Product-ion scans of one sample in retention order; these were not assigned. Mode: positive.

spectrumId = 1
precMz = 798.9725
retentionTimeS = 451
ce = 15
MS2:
87.1010=39|124.9982=47|171.1556=60|186.0926=36|227.1212=41|404.1201=42|418.7182=47|449.9673=50|
461.1982=100|477.2925=35|534.7342=79|602.4476=43|665.7368=42|675.8317=58|675.9227=39|687.7203=81|
700.3586=63|710.7740=69|714.8843=55|732.1910=39|734.5764=54|785.8193=46
//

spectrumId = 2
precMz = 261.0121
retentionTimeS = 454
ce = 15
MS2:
55.0112=52|61.0881=17|65.9330=76|69.8819=22|75.1056=29|76.9239=23|77.9945=47|81.1080=22|
81.9898=38|83.0975=19|83.9541=16|86.9582=17|97.0775=100|100.0425=26|108.1124=21|126.0128=22|
131.9003=31|184.9685=22|192.0074=48|213.9099=15|238.7881=20|253.1208=15
//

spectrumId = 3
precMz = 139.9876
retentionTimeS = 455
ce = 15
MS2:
98.9608=79|105.0716=100
//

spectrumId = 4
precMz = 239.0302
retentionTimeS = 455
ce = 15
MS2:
93.9769=36|129.9718=45|130.8990=67|133.9116=38|140.9176=45|152.9232=45|156.8870=100|157.0807=52|
158.8630=60|158.8880=55|168.9990=33|200.1200=33|208.1053=55|208.7837=62
//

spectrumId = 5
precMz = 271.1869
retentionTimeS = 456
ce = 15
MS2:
107.0718=13|132.9025=5|133.0832=8|140.9096=8|149.0974=11|160.8830=8|173.9294=6|183.8899=14|
228.9244=100|271.1847=26
//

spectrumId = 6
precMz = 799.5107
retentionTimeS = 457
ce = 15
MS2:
60.9849=55|66.9544=49|71.0901=32|74.8971=100|75.0644=26|110.8431=26|120.0806=36|126.0969=35|
238.2828=31|241.2496=25|320.8729=24|345.6670=39|382.7035=21|451.8936=21|478.1489=22|488.9463=31|
490.6969=32|614.2501=27|629.7883=22|671.3504=24|672.1650=35|791.0264=39
//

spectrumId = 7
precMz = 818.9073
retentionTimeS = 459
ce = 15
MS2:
86.0985=14|132.9857=17|141.0634=16|169.1394=14|209.1264=17|292.1290=20|372.9112=14|380.2234=15|
435.9250=35|560.0851=13|562.5656=17|616.3030=25|635.7010=50|647.3491=15|651.9797=19|682.3662=13|
695.6733=12|727.7719=19|744.3955=21|761.8451=20|777.2207=29|779.9199=100
//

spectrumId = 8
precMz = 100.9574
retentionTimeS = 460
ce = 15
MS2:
85.7133=100
//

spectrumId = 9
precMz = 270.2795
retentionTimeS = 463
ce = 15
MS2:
88.0226=24|126.0211=57|128.0195=42|128.0483=39|144.8882=28|146.0288=40|148.0651=39|154.0631=34|
165.9770=34|169.0742=42|176.1084=30|178.0073=58|189.9427=33|189.9622=100|191.9609=33|198.0400=85|
205.9374=25|213.0588=28|214.9372=48|228.9081=67|229.9063=78|243.2072=40
//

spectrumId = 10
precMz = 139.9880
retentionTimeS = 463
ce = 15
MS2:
98.9612=88|115.0531=100|115.0580=27
//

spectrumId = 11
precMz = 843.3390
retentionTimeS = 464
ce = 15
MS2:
84.0444=60|86.0964=35|110.0721=57|120.0540=46|170.1073=48|230.9977=34|289.1362=34|325.1949=32|
468.1899=35|470.4639=40|516.0048=43|529.2146=46|542.3576=65|635.3350=66|658.2416=100|689.8664=82|
695.1986=37|727.7273=42|758.3820=77|770.5947=100|777.8506=34|804.3435=45
//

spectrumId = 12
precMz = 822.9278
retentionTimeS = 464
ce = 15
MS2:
86.0994=63|104.1075=41|189.0809=51|231.1127=54|237.0101=41|355.3350=88|372.3482=70|392.1498=45|
405.8618=43|411.6854=100|413.1875=46|456.3199=52|471.0284=41|642.7249=50|644.0094=99|660.6003=62|
708.0230=48|714.5104=86|760.6838=62|764.8659=54|779.6191=54|793.8223=64
//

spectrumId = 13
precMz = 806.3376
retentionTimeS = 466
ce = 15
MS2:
54.0369=18|54.0421=22|67.0196=11|70.9391=9|73.9343=8|80.9204=7|91.9375=11|92.1145=9|
95.9790=7|156.8689=8|165.1909=12|184.0735=100|185.0766=9|188.9075=7|429.5081=7|588.1830=9|
608.0645=8|645.6864=8|741.1894=9|747.3646=10|797.1312=7|798.0623=7
//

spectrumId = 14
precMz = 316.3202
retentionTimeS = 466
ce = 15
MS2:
88.0735=5|89.0598=4|106.0849=15|114.0930=5|145.1027=4|150.0260=5|151.0278=3|166.8762=25|
169.9018=3|214.9186=7|215.8786=7|216.8292=3|234.8814=4|236.2301=3|249.0170=3|258.1331=4|
259.9025=3|268.8470=4|288.1894=7|316.3185=100
//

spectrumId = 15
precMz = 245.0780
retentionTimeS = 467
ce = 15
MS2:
58.0243=13|95.0595=11|100.9575=13|121.0883=8|133.0682=7|134.0596=10|136.0235=14|141.0702=8|
164.0816=11|165.8669=12|175.1062=10|191.0082=7|193.0649=100|195.0677=10|195.8638=6|199.1115=10|
233.0444=8
//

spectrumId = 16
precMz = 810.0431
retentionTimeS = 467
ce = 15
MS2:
144.0452=23|155.0829=25|166.1035=26|173.0790=20|184.0704=100|184.0762=94|218.1389=31|218.8431=99|
332.8180=33|353.1053=22|407.2752=25|427.2386=32|510.2394=37|656.3400=26|690.8280=34|745.8610=21|
746.3633=25|750.5795=24|754.4579=20|772.0037=33|781.4020=57|794.1889=38
//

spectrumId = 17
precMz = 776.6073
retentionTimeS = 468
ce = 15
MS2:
83.0898=54|110.0690=28|167.1322=51|181.0562=64|233.1261=31|346.3878=48|439.2498=46|447.7310=31|
469.1851=31|476.1423=28|485.2148=34|504.2518=28|530.2676=42|585.4195=28|636.1953=43|647.3820=27|
661.1096=90|677.3375=42|690.2938=28|752.0399=44|762.2548=100|766.9474=88
//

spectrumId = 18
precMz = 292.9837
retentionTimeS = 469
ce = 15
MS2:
54.9635=60|82.8845=38|101.0232=25|115.8601=30|120.9478=22|124.9942=32|129.9362=21|160.8818=40|
162.8262=24|165.9777=25|166.9830=51|166.9895=20|167.9899=27|195.8685=26|199.9101=26|210.0039=100|
210.0095=30|211.0047=31|212.0924=54|222.8414=18|268.9145=37|284.1869=22
//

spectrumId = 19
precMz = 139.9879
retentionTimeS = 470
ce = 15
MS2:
71.3609=42|78.1480=56|100.9578=96|101.2352=38|105.8249=44|131.6018=48|133.8393=100
//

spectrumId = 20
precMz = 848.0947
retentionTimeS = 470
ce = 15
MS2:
86.0958=27|159.0894=39|275.2914=100|342.4154=17|364.4464=34|438.2048=18|444.2462=19|503.9725=33|
518.2803=20|569.2565=19|637.4241=25|654.4711=26|677.8268=21|691.3564=35|710.2318=20|724.8940=38|
731.3853=51|750.3813=31|764.8789=23|799.0800=19|801.5703=19|815.3770=22
//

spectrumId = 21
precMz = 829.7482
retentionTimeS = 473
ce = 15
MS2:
103.0546=47|132.0435=43|167.0788=43|184.0707=100|265.1148=40|325.1901=68|326.0911=43|351.1576=60|
403.8607=50|443.9099=60|460.2080=68|506.2809=69|574.9908=44|626.7877=72|628.6299=62|644.8036=37|
645.0046=59|645.4727=66|646.4876=49|657.6790=49|707.6893=91|769.4702=79
//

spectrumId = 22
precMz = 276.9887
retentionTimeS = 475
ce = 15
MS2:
109.0292=3|149.9092=4|152.0649=4|156.8905=5|171.0378=4|171.1122=4|176.9619=2|201.0457=12|
202.0461=6|202.9106=4|206.8596=6|212.8357=100|212.8564=3|212.8954=4|217.0129=2|222.8684=2|
238.1110=3|253.8692=2
//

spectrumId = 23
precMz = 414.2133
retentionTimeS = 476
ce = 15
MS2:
136.8645=39|140.0728=100|156.9165=42|159.0095=69|209.1204=42|219.1316=42|230.8197=78|249.0704=56|
249.8376=61|251.8454=78|285.1512=92|311.0811=42|319.3333=61|341.1617=61|356.6807=47|414.2161=53
//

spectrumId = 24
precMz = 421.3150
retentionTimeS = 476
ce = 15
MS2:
139.0888=52|159.0497=59|188.9206=66|218.1275=32|228.8756=91|244.8202=59|271.8030=57|281.7883=52|
291.1637=80|292.2035=36|309.7831=55|353.1606=73|375.8384=70|376.2555=100|379.2142=48|379.2436=36|
380.3629=43|397.1994=68
//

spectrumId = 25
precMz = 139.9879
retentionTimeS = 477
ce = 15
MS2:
50.9809=81|54.0395=25|62.0045=16|63.8859=16|70.9516=76|71.0726=16|77.0956=27|88.9529=100|
96.9022=17|98.9589=22|100.9562=26|109.8576=22|110.0502=28|113.0719=22|116.0837=16|118.1595=92|
118.8977=17|130.9368=32|131.8578=19|132.8225=51|136.1019=43|137.8802=20
//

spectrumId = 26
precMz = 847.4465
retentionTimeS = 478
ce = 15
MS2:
70.0638=20|84.0449=15|120.8400=30|120.9245=100|285.0699=14|316.1753=21|395.1896=23|464.9602=16|
489.2336=24|530.5131=16|534.5623=18|610.3184=20|683.1053=26|701.2021=30|707.2148=29|708.3466=16|
772.9269=34|773.2042=19|803.4142=28|814.1248=30|832.4348=34|837.4032=59
//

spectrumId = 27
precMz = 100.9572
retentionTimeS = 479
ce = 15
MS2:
65.3333=8|68.4581=58|96.4953=100
//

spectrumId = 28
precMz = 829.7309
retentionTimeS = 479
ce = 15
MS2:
116.9057=39|121.0420=100|184.0736=64|291.1724=36|345.2267=85|354.9292=68|371.8865=82|375.1981=40|
407.6998=59|462.4633=45|500.2452=44|513.2371=38|525.6851=39|616.7538=69|645.4901=83|661.3147=50|
702.0168=56|725.3942=95|737.3615=39|741.9658=44|754.1906=67|790.4051=85
//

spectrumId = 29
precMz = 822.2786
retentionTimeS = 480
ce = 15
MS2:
91.0566=53|96.0435=39|181.0616=38|350.8055=46|367.2041=44|408.2913=36|460.3234=38|472.2880=39|
495.2330=81|526.3092=39|572.7003=51|574.3459=85|638.2871=71|643.3013=68|688.8436=82|689.3433=42|
694.1403=38|702.3121=40|724.3703=53|747.9048=100|782.2734=46|805.9993=44
//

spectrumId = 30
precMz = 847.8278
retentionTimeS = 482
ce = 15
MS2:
74.9811=16|75.0653=22|81.0021=20|94.0007=16|175.7819=32|198.9275=15|448.3054=96|629.4513=15|
666.3307=16|739.1501=20|764.1024=20|776.3089=33|782.8931=26|790.4207=15|800.9765=26|809.2977=15|
813.3492=62|818.0353=23|821.8604=100|835.7725=59|838.8925=15|840.0375=41
//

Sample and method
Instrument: Waters SYNAPT G2-S
